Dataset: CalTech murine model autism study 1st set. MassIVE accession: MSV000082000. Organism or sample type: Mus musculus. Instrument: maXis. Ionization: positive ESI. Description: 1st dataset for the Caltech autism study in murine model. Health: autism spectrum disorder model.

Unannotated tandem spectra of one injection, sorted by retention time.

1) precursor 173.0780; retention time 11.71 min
M/Z | rel_int [%]
--- | ---
126.969 | 5
130.059 | 15
131.060 | 4
173.078 | 100

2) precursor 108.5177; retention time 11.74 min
M/Z | rel_int [%]
--- | ---
98.012 | 100
105.015 | 52

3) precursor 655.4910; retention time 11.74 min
M/Z | rel_int [%]
--- | ---
187.148 | 2
278.220 | 2
309.262 | 2
314.111 | 2
317.215 | 2
355.148 | 2
373.230 | 4
388.121 | 3
481.273 | 2
601.501 | 2
653.389 | 2
653.457 | 2
653.562 | 2
655.491 | 100

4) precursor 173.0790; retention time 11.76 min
M/Z | rel_int [%]
--- | ---
130.060 | 53
131.062 | 9
157.082 | 6
173.079 | 100

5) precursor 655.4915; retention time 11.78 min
M/Z | rel_int [%]
--- | ---
153.114 | 1
163.147 | 2
275.749 | 1
305.216 | 1
309.213 | 1
317.208 | 9
318.215 | 2
319.220 | 2
373.241 | 2
428.323 | 1
653.385 | 1
653.421 | 2
653.484 | 3
655.491 | 100

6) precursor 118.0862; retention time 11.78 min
M/Z | rel_int [%]
--- | ---
116.974 | 19
117.958 | 7
117.979 | 6
118.011 | 5
118.086 | 100
118.127 | 6

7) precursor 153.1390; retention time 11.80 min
M/Z | rel_int [%]
--- | ---
152.059 | 7
152.085 | 5
152.117 | 9
153.068 | 9
153.115 | 11
153.140 | 100

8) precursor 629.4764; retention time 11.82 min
M/Z | rel_int [%]
--- | ---
123.053 | 5
172.987 | 4
269.943 | 4
285.009 | 5
317.202 | 10
318.204 | 5
332.103 | 4
355.072 | 5
373.236 | 5
465.239 | 4
563.470 | 5
627.407 | 6
627.516 | 5
629.477 | 100

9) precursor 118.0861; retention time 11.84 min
M/Z | rel_int [%]
--- | ---
94.940 | 8
118.088 | 100

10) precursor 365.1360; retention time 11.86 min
M/Z | rel_int [%]
--- | ---
89.063 | 5
125.124 | 4
146.057 | 5
169.049 | 6
184.892 | 8
186.074 | 5
249.109 | 6
261.936 | 5
305.176 | 5
305.803 | 5
322.967 | 4
351.117 | 4
363.244 | 7
365.135 | 100

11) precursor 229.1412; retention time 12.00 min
M/Z | rel_int [%]
--- | ---
109.097 | 4
117.962 | 3
148.085 | 5
163.964 | 6
164.820 | 6
172.826 | 7
182.976 | 3
184.068 | 3
186.980 | 3
188.008 | 4
189.110 | 5
211.124 | 8
212.124 | 3
229.140 | 100

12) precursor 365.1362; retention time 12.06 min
M/Z | rel_int [%]
--- | ---
117.097 | 6
158.968 | 6
198.098 | 8
209.082 | 4
252.879 | 5
295.094 | 3
297.025 | 5
325.067 | 4
348.289 | 5
353.853 | 7
363.263 | 4
365.137 | 100
